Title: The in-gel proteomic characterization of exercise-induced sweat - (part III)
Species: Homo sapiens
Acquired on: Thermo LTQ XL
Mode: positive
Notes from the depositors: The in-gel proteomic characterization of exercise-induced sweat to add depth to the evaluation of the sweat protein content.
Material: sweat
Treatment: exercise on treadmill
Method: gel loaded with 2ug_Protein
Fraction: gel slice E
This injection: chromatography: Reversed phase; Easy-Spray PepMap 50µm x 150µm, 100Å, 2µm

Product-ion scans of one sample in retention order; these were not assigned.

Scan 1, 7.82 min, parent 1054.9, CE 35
  [960.8 100]
  [919.1 65]
  [1036.7 65]
  [942.7 37]
  [979.1 35]
  [808.1 33]
  [808.8 33]
  [940.7 24]
  [939.9 22]
  [295.1 20]
  [639.4 9]
  [802.0 9]
  [825.6 8]
  [714.9 8]
  [1035.6 8]
  [981.5 7]
  [866.9 6]
  [1017.8 6]

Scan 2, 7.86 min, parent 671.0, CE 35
  [556.9 100]
  [652.9 64]
  [577.0 41]
  [652.0 35]
  [539.7 28]
  [556.0 19]
  [576.2 14]
  [613.7 9]
  [540.3 9]
  [575.0 7]
  [535.0 7]
  [594.7 7]
  [653.8 6]
  [574.2 5]
  [662.4 5]
  [610.6 5]
  [439.2 5]
  [655.1 4]
  [501.5 4]
  [551.1 4]

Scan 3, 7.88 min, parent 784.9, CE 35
  [691.0 100]
  [671.0 98]
  [766.0 55]
  [669.7 42]
  [767.0 34]
  [597.0 25]
  [784.6 24]
  [708.5 22]
  [649.1 22]
  [741.0 20]
  [690.1 20]
  [556.3 15]
  [670.4 15]
  [598.6 12]
  [688.6 10]
  [486.6 10]
  [767.9 10]
  [756.1 9]
  [442.0 8]
  [522.8 6]
  [485.3 6]
  [651.7 6]

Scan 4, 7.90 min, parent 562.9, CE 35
  [544.9 100]
  [544.3 22]
  [469.0 22]
  [562.8 15]
  [475.1 9]
  [449.0 8]
  [467.8 7]
  [341.0 5]

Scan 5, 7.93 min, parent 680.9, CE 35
  [587.0 100]
  [586.4 23]
  [493.0 7]
  [604.7 7]
  [662.9 5]
  [566.9 5]

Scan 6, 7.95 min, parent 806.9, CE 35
  [692.9 100]
  [712.5 97]
  [691.8 55]
  [713.3 52]
  [788.7 40]
  [790.2 16]
  [788.0 15]
  [670.3 14]
  [763.0 13]
  [543.0 12]
  [675.7 11]
  [694.3 11]
  [731.4 10]
  [513.7 9]
  [535.2 9]
  [441.1 9]
  [596.3 9]
  [649.0 8]
  [671.2 8]
  [455.1 8]
  [770.2 8]
  [674.6 7]

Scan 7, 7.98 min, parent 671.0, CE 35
  [556.9 100]
  [577.0 59]
  [652.8 55]
  [540.0 40]
  [653.6 27]
  [555.9 27]
  [538.9 26]
  [431.0 12]
  [558.2 12]
  [670.8 9]
  [594.6 7]
  [445.1 7]
  [616.0 6]
  [574.3 6]
  [440.0 6]
  [388.2 5]
  [293.0 5]
  [522.9 5]
  [611.9 5]
  [504.7 5]
  [398.8 4]
  [466.9 4]

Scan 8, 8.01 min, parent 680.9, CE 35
  [587.0 100]
  [586.3 12]
  [492.9 11]
  [604.7 8]

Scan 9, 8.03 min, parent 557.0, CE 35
  [539.9 100]
  [539.2 26]
  [463.0 7]
  [443.4 5]

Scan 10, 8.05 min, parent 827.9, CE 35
  [810.9 100]
  [735.0 73]
  [715.0 56]
  [734.3 52]
  [811.6 30]
  [714.2 22]
  [756.8 21]
  [810.0 20]
  [697.6 16]
  [732.7 14]
  [429.1 11]
  [792.0 11]
  [784.9 10]
  [583.2 10]
  [692.9 10]
  [775.0 9]
  [771.2 8]
  [556.6 7]
  [821.1 6]
  [741.9 5]
  [716.2 4]
  [717.7 4]

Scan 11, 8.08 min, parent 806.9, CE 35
  [692.9 100]
  [788.8 50]
  [713.1 48]
  [712.5 40]
  [616.8 26]
  [692.1 17]
  [770.8 17]
  [579.1 15]
  [710.3 15]
  [807.0 14]
  [598.8 13]
  [711.8 12]
  [636.5 11]
  [694.9 11]
  [559.1 10]
  [561.7 10]
  [766.7 9]
  [670.3 8]
  [601.1 8]
  [621.3 8]
  [589.3 7]
  [608.9 7]

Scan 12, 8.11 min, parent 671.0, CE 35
  [556.9 100]
  [652.7 53]
  [540.0 39]
  [576.9 38]
  [614.0 18]
  [556.1 16]
  [576.3 15]
  [653.8 14]
  [651.9 10]
  [483.0 10]
  [670.9 9]
  [489.2 7]
  [534.1 7]
  [594.8 6]
  [555.4 5]
  [574.7 5]
  [636.9 5]
  [510.8 5]
  [357.3 5]
  [522.7 5]
  [577.6 5]
  [573.6 4]

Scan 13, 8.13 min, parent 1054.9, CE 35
  [961.0 100]
  [940.7 92]
  [959.0 68]
  [922.1 43]
  [824.8 27]
  [958.0 25]
  [941.3 25]
  [846.5 24]
  [978.6 18]
  [1008.0 18]
  [735.0 16]
  [829.1 13]
  [919.3 12]
  [888.5 11]
  [939.0 9]
  [1036.7 8]
  [867.5 6]
  [1017.9 6]

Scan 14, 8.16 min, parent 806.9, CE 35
  [788.6 100]
  [712.8 92]
  [692.9 56]
  [806.8 37]
  [768.3 28]
  [692.1 27]
  [789.9 24]
  [619.1 17]
  [671.0 14]
  [620.1 13]
  [670.3 12]
  [556.2 11]
  [710.0 10]
  [752.7 10]
  [678.0 10]
  [712.0 10]
  [749.1 10]
  [792.8 9]
  [730.8 9]
  [713.5 8]
  [789.2 8]
  [786.7 8]

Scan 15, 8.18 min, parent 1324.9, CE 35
  [1230.7 100]
  [1210.5 58]
  [1192.2 45]
  [1209.0 42]

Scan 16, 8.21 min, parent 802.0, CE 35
  [707.3 100]
  [687.1 95]
  [784.0 81]
  [687.8 52]
  [784.6 42]
  [708.3 30]
  [705.7 27]
  [801.9 22]
  [633.8 18]
  [731.2 18]
  [744.5 17]
  [725.6 17]
  [635.0 15]
  [615.8 15]
  [688.6 14]
  [613.9 13]
  [567.8 12]
  [417.0 10]
  [765.7 10]
  [669.8 9]
  [691.5 9]
  [639.4 9]

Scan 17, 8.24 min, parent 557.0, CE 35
  [539.8 100]
  [442.9 10]

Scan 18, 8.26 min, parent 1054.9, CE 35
  [960.9 100]
  [1017.5 24]
  [940.3 23]
  [978.8 21]
  [775.1 15]
  [888.9 13]
  [939.3 10]
  [919.0 10]
  [867.7 8]
  [782.9 7]

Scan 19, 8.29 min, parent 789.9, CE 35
  [674.7 100]
  [676.1 89]
  [695.2 72]
  [771.6 45]
  [770.9 29]
  [695.9 28]
  [543.1 28]
  [541.1 22]
  [748.7 20]
  [561.2 20]
  [772.3 20]
  [693.1 19]
  [658.0 18]
  [773.1 16]
  [600.1 14]
  [713.8 12]
  [615.1 11]
  [368.8 9]
  [645.9 8]
  [754.2 7]
  [731.0 7]
  [685.1 6]

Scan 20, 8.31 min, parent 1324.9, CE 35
  [992.6 100]
  [1229.9 91]

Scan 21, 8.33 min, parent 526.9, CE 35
  [432.9 100]
  [413.0 10]
  [508.9 6]

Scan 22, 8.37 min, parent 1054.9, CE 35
  [960.5 100]
  [940.7 28]
  [867.0 26]
  [1036.1 24]
  [918.1 21]
  [961.2 20]
  [978.6 19]
  [1055.3 17]
  [790.8 13]
  [938.1 11]
  [621.4 8]
  [1036.9 7]
  [922.2 7]

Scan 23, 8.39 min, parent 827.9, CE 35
  [810.8 100]
  [735.0 74]
  [734.2 47]
  [714.5 36]
  [791.8 31]
  [692.9 27]
  [698.0 27]
  [732.4 22]
  [811.7 20]
  [640.8 17]
  [800.7 12]
  [701.6 11]
  [793.1 11]
  [645.0 11]
  [808.7 10]
  [765.8 9]
  [715.3 8]
  [797.0 8]
  [707.0 8]
  [463.2 7]
  [752.1 7]
  [718.3 6]

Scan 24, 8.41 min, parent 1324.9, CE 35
  [1230.9 100]

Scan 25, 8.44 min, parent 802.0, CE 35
  [687.0 100]
  [784.0 90]
  [707.4 74]
  [708.2 67]
  [687.9 50]
  [573.3 23]
  [784.9 22]
  [574.4 19]
  [725.8 18]
  [779.3 17]
  [559.3 13]
  [281.2 12]
  [611.1 11]
  [490.8 10]
  [766.6 10]
  [556.3 10]
  [704.2 9]
  [595.4 8]
  [688.6 8]
  [625.3 7]
  [338.1 7]
  [614.2 7]

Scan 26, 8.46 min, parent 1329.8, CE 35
  [1101.0 100]
  [1228.8 93]

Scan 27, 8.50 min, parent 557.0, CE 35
  [539.9 100]
  [539.3 25]
  [443.1 12]
  [442.4 8]
  [462.9 7]

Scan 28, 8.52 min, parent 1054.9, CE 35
  [960.8 100]
  [939.9 18]
  [866.5 18]
  [923.1 17]
  [978.7 15]
  [804.1 15]
  [808.0 10]
  [829.2 10]
  [921.6 5]
  [918.9 5]
  [827.0 5]
  [1036.2 4]
  [355.2 4]

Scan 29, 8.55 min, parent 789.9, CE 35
  [675.1 100]
  [771.9 64]
  [695.1 50]
  [676.2 34]
  [696.1 31]
  [772.8 26]
  [673.5 15]
  [653.2 15]
  [753.8 11]
  [713.3 11]
  [661.9 10]
  [775.0 9]
  [654.6 9]
  [542.2 8]
  [639.2 8]
  [657.6 7]
  [503.6 7]
  [694.0 7]
  [760.1 7]
  [659.2 6]
  [749.1 5]
  [542.9 5]

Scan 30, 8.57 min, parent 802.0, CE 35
  [707.1 100]
  [707.9 94]
  [784.6 71]
  [687.1 70]
  [783.6 28]
  [744.3 26]
  [613.9 24]
  [725.3 23]
  [688.0 22]
  [743.4 20]
  [670.8 18]
  [685.6 16]
  [645.2 13]
  [613.0 12]
  [708.8 10]
  [567.0 9]
  [765.7 9]
  [438.9 9]
  [725.9 8]
  [655.5 8]
  [704.9 7]
  [757.5 7]

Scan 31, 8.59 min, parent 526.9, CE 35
  [432.9 100]
  [412.9 12]
  [509.0 10]

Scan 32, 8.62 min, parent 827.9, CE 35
  [734.7 100]
  [811.8 79]
  [810.2 72]
  [810.8 71]
  [714.9 69]
  [713.9 47]
  [792.0 36]
  [697.9 29]
  [732.6 28]
  [752.7 27]
  [621.0 19]
  [641.2 17]
  [820.7 17]
  [691.9 16]
  [697.0 15]
  [733.3 14]
  [768.5 11]
  [602.0 10]
  [756.9 9]
  [644.6 8]
  [809.0 8]
  [784.8 7]

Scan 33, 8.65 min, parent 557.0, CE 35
  [539.9 100]
  [539.3 15]
  [443.1 12]
  [442.5 7]
  [462.9 5]
  [538.5 5]

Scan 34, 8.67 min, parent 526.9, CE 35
  [432.8 100]
  [413.2 8]
  [509.1 5]
  [508.4 4]
  [412.4 4]

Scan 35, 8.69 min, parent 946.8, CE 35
  [810.8 100]
  [852.7 42]
  [717.0 12]
  [828.2 8]
  [928.9 4]

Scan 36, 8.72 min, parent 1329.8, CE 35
  [1235.7 100]
  [774.6 36]

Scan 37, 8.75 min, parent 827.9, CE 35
  [714.9 100]
  [735.0 86]
  [810.7 63]
  [812.0 60]
  [809.9 43]
  [792.0 29]
  [713.9 27]
  [693.1 22]
  [811.4 20]
  [733.0 19]
  [734.2 16]
  [766.8 14]
  [698.8 12]
  [549.0 10]
  [774.2 9]
  [794.6 9]
  [640.2 8]
  [793.0 7]
  [716.7 7]
  [668.7 6]
  [697.9 6]
  [719.2 5]

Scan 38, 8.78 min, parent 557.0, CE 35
  [540.1 100]
  [539.4 41]
  [443.2 17]
  [442.3 10]
  [463.0 7]

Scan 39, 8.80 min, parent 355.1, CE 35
  [267.0 100]
  [284.9 14]

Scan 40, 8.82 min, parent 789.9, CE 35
  [695.6 100]
  [675.7 90]
  [694.5 90]
  [771.8 86]
  [771.0 48]
  [674.6 47]
  [696.2 41]
  [754.7 30]
  [373.0 25]
  [772.8 24]
  [639.2 23]
  [615.0 19]
  [581.2 19]
  [711.0 17]
  [629.9 15]
  [655.6 14]
  [512.1 13]
  [454.9 13]
  [713.9 13]
  [613.5 12]
  [601.1 12]
  [489.0 10]

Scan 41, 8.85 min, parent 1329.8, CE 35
  [1179.7 100]
  [1047.2 76]
  [1100.8 57]
  [1180.9 34]
  [826.7 28]

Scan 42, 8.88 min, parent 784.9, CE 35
  [690.8 100]
  [669.9 68]
  [671.0 68]
  [766.9 58]
  [765.9 38]
  [708.6 22]
  [767.9 21]
  [556.1 17]
  [652.0 11]
  [673.1 10]
  [748.4 9]
  [711.9 8]
  [489.4 7]
  [487.3 7]
  [258.3 7]
  [653.0 7]
  [683.5 7]
  [618.0 7]
  [688.0 7]
  [441.8 6]
  [378.3 5]
  [557.6 5]

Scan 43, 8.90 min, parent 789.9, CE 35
  [772.0 100]
  [695.9 72]
  [675.1 51]
  [676.0 50]
  [695.0 49]
  [770.8 43]
  [694.0 37]
  [772.8 29]
  [654.0 25]
  [656.9 23]
  [746.4 21]
  [581.3 20]
  [601.1 19]
  [393.0 18]
  [544.4 17]
  [714.8 15]
  [659.5 15]
  [691.8 14]
  [753.7 13]
  [563.2 12]
  [710.7 12]
  [713.7 10]

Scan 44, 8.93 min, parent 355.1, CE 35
  [267.0 100]
  [284.9 14]
  [337.0 4]

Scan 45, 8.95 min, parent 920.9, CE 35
  [826.4 100]
  [806.8 60]
  [805.8 29]
  [692.1 26]
  [507.4 19]
  [865.8 15]
  [784.7 15]
  [693.1 13]
  [845.1 12]
  [787.0 11]
  [920.6 11]
  [760.8 11]
  [903.2 11]
  [710.4 11]
  [844.5 8]
  [677.9 7]
  [627.9 7]
  [631.2 7]
  [719.3 7]
  [862.9 7]
  [788.4 6]
  [902.2 6]

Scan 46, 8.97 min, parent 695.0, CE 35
  [602.8 100]
  [678.8 53]
  [584.8 10]
  [583.0 9]
  [560.8 8]

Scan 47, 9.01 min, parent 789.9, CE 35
  [695.2 100]
  [675.2 66]
  [774.9 40]
  [676.1 36]
  [696.2 31]
  [773.0 30]
  [713.4 17]
  [771.8 17]
  [619.7 17]
  [771.2 16]
  [789.6 10]
  [543.1 10]
  [754.1 10]
  [749.1 9]
  [703.6 7]
  [529.6 7]
  [599.2 7]
  [627.8 7]
  [719.9 7]
  [658.2 7]
  [563.4 6]
  [600.9 6]

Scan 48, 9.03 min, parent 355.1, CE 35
  [267.0 100]
  [285.0 13]

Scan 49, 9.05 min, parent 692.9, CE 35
  [675.6 100]
  [675.0 79]
  [599.1 41]
  [578.2 39]
  [579.0 34]
  [561.9 20]
  [674.1 18]
  [598.2 14]
  [596.5 11]
  [597.1 10]
  [656.6 9]
  [658.5 8]
  [522.6 7]
  [557.0 7]
  [616.4 6]
  [624.5 6]
  [556.3 6]
  [427.1 5]
  [581.2 5]
  [676.3 5]
  [443.0 5]
  [562.6 5]

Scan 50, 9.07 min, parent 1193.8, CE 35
  [1079.9 100]
  [964.9 98]
  [1177.2 64]
  [1097.9 58]
  [1099.7 56]
  [1005.4 49]
  [841.8 44]
  [712.9 36]
  [1151.0 25]
  [1139.1 20]
  [967.1 17]

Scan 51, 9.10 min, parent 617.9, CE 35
  [600.8 100]
  [504.0 73]
  [600.0 55]
  [599.0 46]
  [522.9 43]
  [503.2 40]
  [523.9 19]
  [618.3 7]
  [480.9 5]
  [524.9 4]

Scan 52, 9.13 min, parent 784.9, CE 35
  [670.9 100]
  [767.0 72]
  [669.9 62]
  [690.4 36]
  [688.7 21]
  [691.1 20]
  [556.2 19]
  [766.1 18]
  [649.0 16]
  [765.1 14]
  [767.8 14]
  [618.7 13]
  [708.6 10]
  [749.0 9]
  [757.5 9]
  [561.4 9]
  [685.8 8]
  [775.2 8]
  [645.9 6]
  [601.8 6]
  [391.9 5]
  [740.9 5]

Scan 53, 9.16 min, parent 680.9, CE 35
  [586.7 100]
  [604.8 10]
  [492.9 9]
  [662.9 6]
  [567.0 4]

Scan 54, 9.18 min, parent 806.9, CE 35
  [788.8 100]
  [693.0 83]
  [692.0 41]
  [712.5 33]
  [806.9 22]
  [795.3 14]
  [775.0 13]
  [473.3 13]
  [639.2 12]
  [387.3 12]
  [729.4 11]
  [691.3 11]
  [495.6 10]
  [674.5 10]
  [789.9 10]
  [618.8 9]
  [746.8 9]
  [449.5 9]
  [670.9 9]
  [512.1 8]
  [444.2 8]
  [790.7 8]

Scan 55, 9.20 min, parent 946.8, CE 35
  [810.9 100]
  [852.8 40]
  [810.3 22]
  [828.4 11]
  [716.9 10]
  [833.0 7]
  [815.1 5]
  [892.5 4]

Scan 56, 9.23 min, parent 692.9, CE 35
  [675.4 100]
  [599.0 25]
  [579.1 24]
  [674.3 18]
  [676.0 13]
  [578.5 12]
  [557.2 12]
  [561.7 9]
  [616.8 8]
  [692.9 7]
  [596.9 5]
  [658.5 5]

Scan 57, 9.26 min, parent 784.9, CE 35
  [670.0 100]
  [766.9 75]
  [671.0 72]
  [691.0 62]
  [765.9 47]
  [708.9 31]
  [624.9 25]
  [556.6 20]
  [690.2 17]
  [689.2 15]
  [768.0 15]
  [555.9 12]
  [598.7 11]
  [639.3 10]
  [602.1 10]
  [618.8 10]
  [510.2 8]
  [727.6 8]
  [525.2 8]
  [740.7 8]
  [582.9 7]
  [490.0 6]

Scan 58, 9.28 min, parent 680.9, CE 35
  [587.0 100]
  [586.3 19]
  [492.9 10]
  [604.9 7]
  [662.4 6]
  [567.1 4]

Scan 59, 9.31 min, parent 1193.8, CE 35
  [835.4 100]
  [1121.9 96]
  [1043.3 81]
  [1099.2 66]
  [1096.6 64]
  [1078.4 63]
  [1098.5 50]
  [966.6 42]
  [1103.1 40]
  [1005.2 28]
  [978.5 25]
  [1079.1 24]

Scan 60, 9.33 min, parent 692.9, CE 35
  [675.6 100]
  [599.0 46]
  [674.9 45]
  [578.8 31]
  [578.1 17]
  [598.1 10]
  [557.0 9]
  [579.5 8]
  [616.7 8]
  [674.0 8]
  [561.7 6]
  [693.2 6]
  [676.4 6]
  [648.6 6]
  [443.1 6]
  [527.1 5]
  [597.0 4]
  [658.7 4]
  [692.6 4]

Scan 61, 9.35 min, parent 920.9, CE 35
  [903.3 100]
  [826.8 97]
  [806.3 56]
  [902.2 41]
  [806.9 24]
  [826.1 19]
  [844.9 17]
  [832.2 17]
  [904.1 16]
  [648.2 14]
  [713.1 11]
  [824.9 11]
  [639.2 8]
  [785.2 7]
  [888.5 7]
  [792.1 6]
  [898.7 5]

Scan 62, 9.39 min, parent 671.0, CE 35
  [576.8 100]
  [652.8 40]
  [556.1 39]
  [574.5 25]
  [651.5 22]
  [557.0 21]
  [540.0 12]
  [558.7 9]
  [575.2 9]
  [538.2 6]
  [525.9 6]
  [463.1 5]
  [654.1 5]
  [470.4 4]
  [656.0 4]

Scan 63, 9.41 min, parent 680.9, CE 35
  [586.8 100]
  [604.8 8]
  [493.0 7]
